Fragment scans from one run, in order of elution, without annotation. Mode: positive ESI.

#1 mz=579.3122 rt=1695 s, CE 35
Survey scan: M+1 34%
{"mass": [169.0371, 186.0916, 187.1653, 219.1803, 247.0616, 259.0698, 276.1900, 297.2393, 298.2957, 304.0945, 315.2734, 333.1819, 343.2917, 351.2111, 397.2044, 414.3176, 432.2521, 433.1407, 450.3179, 462.3174, 480.3686, 529.4835, 533.6085, 543.4954, 544.4728, 561.3983, 562.3698, 569.8555],
 "rel": [2, 66, 1, 6, 12, 2, 12, 2, 4, 19, 3, 100, 17, 1, 2, 25, 83, 3, 13, 2, 20, 4, 1, 16, 34, 60, 5, 1]}

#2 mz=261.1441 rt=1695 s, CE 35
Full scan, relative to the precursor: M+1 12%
{"mass": [243.0831],
 "rel": [100]}

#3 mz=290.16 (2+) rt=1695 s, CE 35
{"mass": [186.0800, 219.1638, 220.1873, 247.0292, 248.1114, 281.5009, 333.1946, 334.2527, 480.2870, 481.3834],
 "rel": [2, 22, 3, 56, 6, 2, 100, 14, 41, 11]}

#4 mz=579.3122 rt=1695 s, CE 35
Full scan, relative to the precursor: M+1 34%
{"mass": [169.0486, 186.0245, 187.1133, 204.9194, 219.1771, 246.9954, 247.9871, 258.2949, 276.2078, 298.2781, 304.1803, 305.2891, 315.2761, 316.1674, 333.2386, 334.3353, 343.2422, 344.2873, 397.2086, 414.2902, 415.3215, 432.3077, 433.3419, 434.2266, 450.4406, 451.4266, 480.2954, 481.3458, 521.9686, 535.1383, 543.4124, 544.3730, 545.3936, 561.4039, 562.4609, 570.9665],
 "rel": [2, 69, 5, 2, 6, 14, 5, 2, 20, 6, 20, 7, 1, 2, 100, 16, 16, 3, 3, 23, 6, 87, 17, 1, 6, 2, 21, 6, 3, 2, 9, 37, 7, 47, 19, 2]}

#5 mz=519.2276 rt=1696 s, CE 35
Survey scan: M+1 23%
{"mass": [147.8698, 194.9505, 197.0704, 213.0741, 215.0119, 224.9403, 241.0512, 243.1413, 259.0594, 277.0535, 326.1729, 354.0728, 372.2134, 435.2852, 437.2010, 455.0514, 465.3093, 483.1516, 490.4338, 500.5513, 501.1731, 501.7767],
 "rel": [7, 2, 7, 2, 3, 33, 17, 4, 81, 71, 6, 100, 47, 2, 1, 3, 7, 35, 1, 5, 65, 1]}

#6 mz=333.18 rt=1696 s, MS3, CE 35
{"mass": [82.0696, 129.0744, 169.1266, 186.1487, 204.0627, 224.5465, 240.1264, 280.0999, 286.2159, 288.2490, 298.0718, 315.1470, 316.7545],
 "rel": [1, 68, 5, 100, 9, 2, 3, 3, 3, 4, 41, 20, 4]}

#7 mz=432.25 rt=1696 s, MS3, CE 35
{"mass": [129.0825, 186.0921, 218.9574, 247.0110, 304.0620, 333.4294, 387.3539, 414.2038],
 "rel": [5, 100, 9, 21, 36, 11, 4, 57]}

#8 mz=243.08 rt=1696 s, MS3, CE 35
{"mass": [131.9844, 141.0829, 197.1089, 225.0211],
 "rel": [12, 1, 100, 67]}

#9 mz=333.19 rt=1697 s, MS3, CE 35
{"mass": [129.0754, 139.0134, 141.0528, 167.9095, 168.9726, 186.0182, 204.2334, 270.2290, 280.2721, 281.3221, 297.3132, 298.2008, 315.2043, 316.2688],
 "rel": [20, 1, 3, 2, 8, 100, 4, 1, 2, 2, 7, 43, 23, 2]}

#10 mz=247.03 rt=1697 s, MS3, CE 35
{"mass": [219.0737],
 "rel": [100]}

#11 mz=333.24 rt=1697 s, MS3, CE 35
{"mass": [111.0971, 128.9701, 141.1708, 168.1287, 169.1846, 186.1235, 186.9378, 204.0066, 204.9687, 281.1755, 297.3173, 298.2465, 315.2164, 316.2438],
 "rel": [3, 39, 3, 5, 6, 100, 1, 1, 1, 2, 9, 51, 38, 1]}

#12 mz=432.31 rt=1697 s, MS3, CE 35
{"mass": [128.9987, 138.7819, 140.9774, 168.0312, 169.1678, 186.1144, 211.0537, 219.1332, 247.1405, 304.2753, 328.3297, 333.2219, 343.2178, 414.3003],
 "rel": [14, 1, 2, 7, 1, 100, 2, 2, 35, 33, 7, 6, 9, 90]}

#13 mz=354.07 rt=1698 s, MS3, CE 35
{"mass": [102.0042, 179.0939, 180.2000, 197.1525, 207.1865, 225.0833, 253.1320, 290.4865, 308.3473, 326.0625],
 "rel": [1, 4, 1, 23, 4, 100, 1, 3, 4, 25]}

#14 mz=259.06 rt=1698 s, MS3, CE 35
{"mass": [213.0080, 223.0482, 241.0531],
 "rel": [5, 7, 100]}

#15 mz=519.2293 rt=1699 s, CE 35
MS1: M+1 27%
{"mass": [148.0735, 197.1284, 212.8726, 215.2749, 223.2490, 225.0629, 241.0856, 242.9581, 259.1020, 277.1451, 326.2119, 354.2293, 372.2076, 390.2467, 455.1586, 465.1273, 482.6889, 483.3304, 501.1437, 501.7990, 507.8258],
 "rel": [6, 7, 1, 2, 2, 39, 22, 6, 93, 91, 10, 100, 51, 1, 2, 9, 4, 33, 73, 1, 1]}

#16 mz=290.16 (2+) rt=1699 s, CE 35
{"mass": [147.9890, 186.0735, 219.0774, 220.1435, 247.0142, 248.0267, 281.3788, 333.2244, 334.2604, 432.2458, 480.3251, 481.3698],
 "rel": [1, 3, 27, 3, 54, 7, 2, 100, 13, 1, 44, 10]}

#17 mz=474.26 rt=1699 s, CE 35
{"mass": [185.1403, 202.9817, 213.1577, 216.1431, 226.1429, 227.0109, 228.0225, 229.1355, 244.0467, 245.0202, 246.0719, 262.0844, 324.0979, 327.0864, 328.2183, 342.1985, 344.0806, 375.2527, 383.3697, 411.3577, 416.9421, 425.7791, 426.6983, 427.8116, 428.7259, 429.3791, 438.5184, 439.3804, 456.1979, 457.2303],
 "rel": [3, 5, 4, 1, 2, 2, 6, 3, 6, 25, 6, 100, 4, 26, 1, 7, 1, 5, 2, 1, 1, 68, 2, 1, 1, 3, 2, 2, 20, 34]}

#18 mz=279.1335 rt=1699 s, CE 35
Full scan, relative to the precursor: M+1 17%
{"mass": [115.9339, 136.0215, 147.0238, 220.1406, 234.0639, 262.1757],
 "rel": [47, 26, 3, 1, 2, 100]}

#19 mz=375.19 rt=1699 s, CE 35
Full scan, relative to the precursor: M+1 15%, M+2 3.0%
{"mass": [131.9721, 226.0837, 244.1296, 311.1412, 321.9624, 339.0658, 340.1638, 357.1355, 358.1110, 362.9027, 368.8957],
 "rel": [3, 3, 9, 1, 1, 8, 13, 100, 4, 1, 1]}

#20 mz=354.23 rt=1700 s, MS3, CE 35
{"mass": [160.7851, 197.0524, 207.2130, 225.0939, 271.3351, 308.2997, 326.1169, 336.2173],
 "rel": [1, 19, 3, 100, 2, 8, 24, 1]}

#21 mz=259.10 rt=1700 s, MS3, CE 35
{"mass": [194.9223, 212.9930, 223.0220, 241.0263],
 "rel": [1, 5, 4, 100]}

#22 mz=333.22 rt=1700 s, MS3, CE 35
{"mass": [128.9769, 140.9448, 169.0789, 186.0975, 204.2753, 280.0748, 297.1277, 298.2301, 315.1490, 316.0995],
 "rel": [18, 2, 6, 100, 2, 4, 6, 38, 17, 2]}

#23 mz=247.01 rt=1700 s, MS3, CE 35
{"mass": [219.1615],
 "rel": [100]}

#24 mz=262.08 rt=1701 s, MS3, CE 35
{"mass": [147.9032, 226.1371, 227.0490, 228.0951, 244.1981, 245.0145],
 "rel": [2, 11, 7, 4, 34, 100]}

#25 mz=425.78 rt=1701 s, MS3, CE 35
{"mass": [226.1192, 310.0985, 383.2895, 417.3232],
 "rel": [5, 11, 100, 41]}

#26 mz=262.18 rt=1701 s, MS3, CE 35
{"mass": [113.8745, 121.0135, 141.8229, 146.9627, 216.1049, 220.0430, 234.1034, 244.0302],
 "rel": [13, 12, 3, 39, 7, 7, 100, 2]}

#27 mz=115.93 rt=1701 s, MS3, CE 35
{"mass": [69.8485],
 "rel": [100]}

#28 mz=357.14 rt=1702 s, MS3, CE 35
{"mass": [131.9841, 209.2087, 226.0206, 284.9359, 294.1726, 311.0607, 312.0427, 321.8533, 339.0763, 340.0369],
 "rel": [32, 1, 34, 1, 9, 13, 5, 25, 68, 100]}

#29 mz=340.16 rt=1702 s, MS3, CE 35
{"mass": [294.1799, 294.9565, 312.0437, 321.7525],
 "rel": [100, 3, 63, 85]}

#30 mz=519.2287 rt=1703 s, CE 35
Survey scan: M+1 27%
{"mass": [148.0392, 195.0675, 197.1095, 213.1102, 225.0821, 241.1287, 243.0830, 259.0905, 277.0839, 326.1444, 354.1346, 372.2266, 455.0695, 465.1165, 483.2928, 501.1699],
 "rel": [6, 1, 6, 2, 36, 18, 6, 77, 70, 8, 100, 48, 3, 7, 26, 68]}

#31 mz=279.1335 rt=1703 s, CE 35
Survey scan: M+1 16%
{"mass": [116.0228, 135.9533, 147.0267, 233.2813, 234.0730, 262.0587],
 "rel": [48, 25, 5, 1, 3, 100]}

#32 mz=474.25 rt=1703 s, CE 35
{"mass": [182.0037, 185.1150, 203.0870, 213.1265, 226.1039, 227.0401, 228.1065, 229.0648, 244.1506, 245.0347, 246.1660, 262.1085, 327.1517, 328.3851, 342.0809, 343.8126, 375.1483, 425.8960, 427.9318, 429.2138, 438.3004, 439.3215, 456.3080, 457.2146, 465.8975],
 "rel": [1, 3, 4, 4, 3, 3, 7, 2, 11, 23, 3, 100, 24, 1, 3, 1, 5, 15, 1, 3, 1, 3, 19, 31, 1]}

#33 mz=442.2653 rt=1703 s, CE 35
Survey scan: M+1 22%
{"mass": [213.0544, 230.0658],
 "rel": [4, 100]}

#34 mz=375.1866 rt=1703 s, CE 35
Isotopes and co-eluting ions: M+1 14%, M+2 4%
{"mass": [131.9669, 226.1452, 244.0043, 294.1491, 311.1078, 321.8849, 339.0454, 340.0987, 357.1313, 358.1402, 363.3410, 366.6767],
 "rel": [3, 3, 9, 1, 1, 2, 9, 11, 100, 4, 2, 2]}

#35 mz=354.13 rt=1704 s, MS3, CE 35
{"mass": [102.0588, 197.0319, 207.1471, 225.0292, 271.0782, 308.4320, 325.5771, 326.1886, 336.2914],
 "rel": [2, 19, 5, 100, 2, 4, 2, 21, 1]}

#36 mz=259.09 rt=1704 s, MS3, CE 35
{"mass": [129.9710, 148.0974, 213.1234, 222.9795, 241.0995],
 "rel": [1, 2, 7, 1, 100]}

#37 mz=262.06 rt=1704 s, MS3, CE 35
{"mass": [114.0269, 120.9014, 141.8397, 147.0489, 216.1385, 220.1550, 234.0610],
 "rel": [13, 14, 1, 29, 9, 7, 100]}

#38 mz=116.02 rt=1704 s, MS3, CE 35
{"mass": [69.9334],
 "rel": [100]}

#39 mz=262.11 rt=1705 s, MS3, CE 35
{"mass": [147.9677, 203.0209, 216.1397, 225.9991, 227.0182, 228.0642, 244.1321, 245.0199],
 "rel": [3, 2, 1, 10, 8, 4, 34, 100]}

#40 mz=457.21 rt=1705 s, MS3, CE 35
{"mass": [156.1466, 158.9869, 168.9608, 180.9262, 183.0656, 185.1127, 211.0315, 213.0648, 217.0500, 226.0676, 227.0856, 229.1625, 244.3320, 245.1102, 246.2339, 279.2998, 296.3762, 315.9490, 324.3773, 325.7986, 326.9395, 328.2484, 344.0972, 358.2098, 370.3671, 379.2724, 385.3691, 386.3730, 393.8681, 411.2231, 429.2329, 438.4089, 439.1779, 439.9335],
 "rel": [3, 1, 2, 1, 6, 9, 6, 25, 3, 4, 7, 20, 16, 100, 2, 2, 2, 1, 5, 4, 2, 18, 45, 17, 3, 2, 13, 12, 9, 11, 70, 11, 63, 1]}

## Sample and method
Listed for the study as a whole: food metagenome, blank sample
Acquired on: LTQ-FT (Thermo Fisher Scientific)
Run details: organism: food metagenome; food: Cheeses (processed)
Dataset: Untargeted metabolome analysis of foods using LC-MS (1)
